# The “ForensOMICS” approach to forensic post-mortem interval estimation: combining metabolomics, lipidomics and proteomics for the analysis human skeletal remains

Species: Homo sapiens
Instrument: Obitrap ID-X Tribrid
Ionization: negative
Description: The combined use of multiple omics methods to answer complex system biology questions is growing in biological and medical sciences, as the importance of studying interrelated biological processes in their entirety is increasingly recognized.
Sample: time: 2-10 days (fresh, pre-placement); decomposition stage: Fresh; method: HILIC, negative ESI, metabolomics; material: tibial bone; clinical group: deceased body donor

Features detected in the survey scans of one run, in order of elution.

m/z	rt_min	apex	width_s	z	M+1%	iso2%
730.436	1.45	4.9e4	10	-	-	-
369.084	1.45	4.1e4	9	-	-	-
405.302	1.47	9.8e4	8	1	29	-
451.308	1.47	5.1e4	8	1	28	-
600.373	1.47	4.0e4	7	-	-	-
403.286	1.48	2.0e5	7	1	25	-
691.534	1.48	1.3e5	7	1	47	17
569.334	1.48	1.1e5	7	1	43	21
527.288	1.48	5.2e4	6	1	41	-
469.127	1.48	4.6e4	5	1	31	-
422.111	1.48	4.2e4	7	-	-	-
422.300	1.48	4.0e4	7	-	-	-
511.174	1.49	9.1e4	8	1	40	10
420.321	1.49	5.9e4	8	-	-	-
421.278	1.49	4.7e4	9	-	-	-
763.573	1.49	4.3e4	5	1	62	-
536.197	1.49	4.0e4	9	-	-	-
625.448	1.50	4.2e4	6	1	45	-
561.301	1.51	8.4e4	6	1	25	-
675.387	1.51	8.2e4	9	1	48	21
438.287	1.51	7.9e4	10	-	-	-
633.340	1.51	7.0e4	5	1	45	-
648.368	1.52	4.5e4	10	-	-	-
411.268	1.53	4.0e4	11	-	-	-
473.253	1.54	1.4e5	6	-	-	-
370.242	1.54	4.4e4	13	-	-	-
432.992	1.54	3.5e4	4	-	-	-
684.337	1.55	1.6e5	7	1	49	-
370.074	1.55	8.0e4	6	-	-	-
537.114	1.55	5.6e4	5	-	-	-
638.323	1.55	4.7e4	6	-	-	-
974.980	1.55	4.2e4	4	-	-	-
798.424	1.55	3.9e4	4	-	-	-
601.321	1.55	3.8e4	2	-	-	-
580.163	1.55	3.8e4	3	-	-	-
473.290	1.56	5.6e4	6	-	-	-
407.167	1.56	4.8e4	4	-	-	-
759.521	1.57	6.4e4	6	1	41	-
668.360	1.57	4.4e4	5	-	-	-
1068.489	1.57	4.4e4	4	-	-	-
386.968	1.58	1.0e5	6	-	-	-
364.966	1.58	6.8e4	5	-	-	-
1070.495	1.58	5.9e4	3	-	-	-
1074.502	1.58	4.9e4	4	-	-	-
982.459	1.58	4.7e4	7	-	-	-
1146.537	1.58	4.2e4	5	-	-	-
1087.509	1.58	4.2e4	5	-	-	-
877.407	1.58	4.1e4	5	-	-	-
487.305	1.59	1.2e5	6	-	-	-
579.160	1.59	8.2e4	6	-	-	-
925.439	1.59	6.7e4	8	-	-	-
490.098	1.59	5.8e4	4	-	-	-
942.434	1.59	5.3e4	3	-	-	-
998.461	1.59	4.8e4	5	-	-	-
519.298	1.59	3.5e4	4	-	-	-
612.298	1.60	1.9e5	9	-	-	-
493.336	1.60	6.1e4	3	-	-	-
1166.551	1.60	5.6e4	6	-	-	-
980.445	1.60	5.5e4	4	-	-	-
897.414	1.60	5.4e4	4	-	-	-
583.228	1.61	8.4e4	4	-	-	-
549.165	1.61	7.8e4	4	-	-	-
941.450	1.61	6.8e4	3	-	-	-
974.462	1.61	6.8e4	5	-	-	-
420.990	1.61	6.8e4	3	-	-	-
851.424	1.61	6.5e4	4	-	-	-
451.308	1.61	6.3e4	4	-	-	-
769.354	1.61	5.0e4	4	-	-	-
784.362	1.61	4.9e4	4	-	-	-
469.298	1.61	4.6e4	5	-	-	-
616.350	1.62	1.1e5	5	1	48	-
645.245	1.62	1.1e5	3	-	-	-
627.309	1.62	9.7e4	6	-	-	-
669.320	1.62	9.3e4	5	-	-	-
535.384	1.62	9.0e4	4	-	-	-
756.319	1.62	8.3e4	5	-	-	-
455.100	1.62	7.8e4	4	-	-	-
781.384	1.62	7.6e4	5	-	-	-
795.401	1.62	7.5e4	5	-	-	-
945.432	1.62	7.5e4	3	-	-	-
907.436	1.62	7.4e4	4	-	-	-
825.411	1.62	6.8e4	5	-	-	-
944.445	1.62	6.8e4	2	-	-	-
814.372	1.62	6.4e4	6	-	-	-
817.418	1.62	5.7e4	5	-	-	-
530.220	1.62	4.2e4	4	-	-	-
658.397	1.63	1.5e5	6	1	54	-
477.360	1.63	1.4e5	4	-	-	-
679.354	1.63	1.1e5	5	-	-	-
501.360	1.63	1.1e5	3	-	-	-
525.302	1.63	1.0e5	15	-	-	-
625.294	1.63	9.3e4	6	-	-	-
481.204	1.63	8.8e4	5	-	-	-
584.266	1.63	8.5e4	5	-	-	-
380.271	1.63	7.6e4	3	-	-	-
833.413	1.63	7.3e4	5	-	-	-
788.391	1.63	7.2e4	5	-	-	-
675.309	1.63	6.8e4	6	-	-	-
823.394	1.63	5.9e4	4	-	-	-
711.296	1.63	5.3e4	5	-	-	-
